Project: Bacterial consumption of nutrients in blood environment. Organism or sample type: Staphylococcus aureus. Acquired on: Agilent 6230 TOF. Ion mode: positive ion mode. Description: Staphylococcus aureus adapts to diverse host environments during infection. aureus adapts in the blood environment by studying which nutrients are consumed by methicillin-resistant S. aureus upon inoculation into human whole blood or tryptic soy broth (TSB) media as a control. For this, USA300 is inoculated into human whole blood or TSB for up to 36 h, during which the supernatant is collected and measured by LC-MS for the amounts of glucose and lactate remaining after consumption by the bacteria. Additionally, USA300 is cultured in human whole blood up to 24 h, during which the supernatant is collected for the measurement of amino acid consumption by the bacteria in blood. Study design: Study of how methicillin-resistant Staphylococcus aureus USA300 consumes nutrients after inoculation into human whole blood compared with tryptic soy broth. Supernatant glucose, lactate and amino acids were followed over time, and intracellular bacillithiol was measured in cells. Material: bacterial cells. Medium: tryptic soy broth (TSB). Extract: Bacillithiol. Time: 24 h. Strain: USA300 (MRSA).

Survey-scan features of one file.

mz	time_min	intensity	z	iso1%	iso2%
250.197	12.41	2.5e4	2	25	-
174.150	12.41	1.6e4	-	-	-
83.045	12.41	1.6e4	-	-	-
103.090	12.41	1.1e4	-	-	-
499.380	12.41	9.3e3	-	-	-
535.355	12.41	7.9e3	-	-	-
190.159	12.41	6.8e3	-	-	-
244.181	12.41	6.3e3	-	-	-
249.213	12.43	3.4e4	-	-	-
258.188	12.43	1.2e4	-	-	-
216.176	12.43	1.1e4	-	-	-
142.092	12.43	6.1e3	-	-	-
128.571	12.44	1.9e4	-	-	-
189.084	12.44	1.2e4	-	-	-
132.074	12.44	9.6e3	-	-	-
131.571	12.46	3.6e4	-	-	-
94.051	12.46	1.4e4	-	-	-
140.578	12.46	1.3e4	-	-	-
187.078	12.46	8.9e3	-	-	-
228.100	12.46	8.3e3	-	-	-
263.183	12.46	6.7e3	-	-	-
126.067	12.46	6.2e3	-	-	-
159.152	12.46	6.1e3	-	-	-
84.536	12.46	6.0e3	-	-	-
100.018	12.48	3.2e4	-	-	-
168.054	12.48	2.6e4	-	-	-
185.602	12.48	1.7e4	-	-	-
160.079	12.48	1.4e4	2	30	-
127.033	12.48	1.2e4	-	-	-
172.145	12.48	9.4e3	-	-	-
305.154	12.48	8.3e3	-	-	-
214.099	12.48	7.3e3	-	-	-
154.571	12.48	7.1e3	-	-	-
126.063	12.48	6.3e3	-	-	-
277.076	12.48	6.1e3	-	-	-
247.092	12.49	4.3e4	1	15	-
84.960	12.49	3.1e4	-	-	-
230.075	12.49	3.1e4	-	-	-
244.095	12.49	2.8e4	-	-	-
168.586	12.49	2.5e4	-	-	-
